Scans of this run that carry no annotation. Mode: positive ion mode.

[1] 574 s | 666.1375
87.0424/1.000
283.2637/0.977
309.2767/0.852
295.8894/0.705
175.1352/0.693
447.2939/0.625
503.3182/0.625
312.3000/0.614
417.2442/0.545
390.2490/0.523
253.9364/0.500
545.3701/0.500
311.2944/0.489
651.7635/0.477
109.0996/0.466
651.4421/0.466
475.2858/0.443
386.9603/0.432
595.3967/0.432
554.3818/0.420
597.8920/0.409

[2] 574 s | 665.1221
175.1356/1.000
371.2505/0.931
87.0431/0.889
117.0922/0.889
438.2812/0.875
663.5092/0.833
351.2255/0.764
447.2980/0.708
341.1928/0.653
410.9912/0.639
417.2471/0.625
331.2065/0.611
622.0186/0.611
233.1734/0.597
342.2223/0.597
487.3353/0.597
636.4214/0.597
359.2097/0.583
505.3398/0.583
481.3174/0.556
380.2556/0.528
429.2587/0.528

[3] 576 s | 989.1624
989.1636/1.000
986.6924/0.223
87.0434/0.189
203.1275/0.152
261.1692/0.151
987.1847/0.137
233.1784/0.126
417.2421/0.118
475.2831/0.116
287.1883/0.110
986.1874/0.105
319.2125/0.103
175.1304/0.101
387.2266/0.091
649.4111/0.086
987.0625/0.084
399.2274/0.082
950.7578/0.082
207.1445/0.080
87.9776/0.078
533.3154/0.074
117.0924/0.072

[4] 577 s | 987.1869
203.1269/1.000
175.1366/0.778
233.1757/0.597
87.0448/0.443
117.0898/0.312
707.4541/0.312
591.3749/0.295
515.3110/0.290
765.4880/0.284
417.2443/0.273
200.1178/0.256
984.7193/0.256
987.1872/0.250
717.4888/0.227
419.2520/0.222
186.1217/0.216
233.0221/0.216
984.8087/0.216
341.1900/0.210
985.2115/0.210
234.1722/0.205
763.5077/0.205

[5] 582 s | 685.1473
347.2196/1.000
117.0908/0.396
175.1311/0.338
261.1909/0.338
417.2424/0.333
679.4503/0.319
368.9507/0.314
295.8950/0.261
233.1716/0.256
561.4481/0.242
661.4421/0.232
348.2189/0.227
389.2505/0.227
345.2114/0.217
524.8203/0.217
351.2278/0.203
380.2435/0.203
48.0607/0.198
467.3127/0.193
496.8007/0.193
539.4116/0.193
670.7833/0.193

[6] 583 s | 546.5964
546.5959/1.000
298.3506/0.294
544.5858/0.188
296.3324/0.103
543.5702/0.053
297.3351/0.052
305.1407/0.052
132.9917/0.048
294.3193/0.048
295.3359/0.047
442.2126/0.047
276.9871/0.043
139.1120/0.041
147.0870/0.040
298.2196/0.038
217.9437/0.037
195.9729/0.036
199.9986/0.036
323.1497/0.036
233.0773/0.029
317.8781/0.028
299.3582/0.026

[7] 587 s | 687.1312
687.1302/1.000
685.4393/0.322
87.0432/0.295
667.1180/0.230
233.1745/0.212
347.2144/0.176
447.2944/0.167
467.3018/0.167
175.1293/0.155
309.2764/0.149
431.2787/0.149
255.1491/0.140
359.2049/0.140
530.3588/0.140
348.2209/0.128
453.2942/0.125
481.3208/0.119
562.4402/0.119
603.3956/0.119
344.2368/0.116
671.1045/0.116
87.0273/0.113

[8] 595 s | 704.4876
87.0446/1.000
690.4672/0.664
233.1756/0.621
203.1300/0.466
175.1346/0.448
701.5323/0.440
317.8773/0.379
429.2781/0.379
457.2794/0.371
679.4649/0.371
399.2316/0.354
702.5316/0.345
165.0469/0.328
347.2231/0.328
186.1275/0.319
258.1649/0.310
335.1980/0.310
534.3298/0.310
443.2898/0.302
539.8773/0.302

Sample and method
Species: Homo sapiens
Acquired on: maXis
Extract: methanol 100%
Treatment: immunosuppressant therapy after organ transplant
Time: clinic visit
Clinical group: transplant recipients, chronic illness
Material: face skin swab
Method: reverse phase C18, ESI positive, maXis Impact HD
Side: Left
Study: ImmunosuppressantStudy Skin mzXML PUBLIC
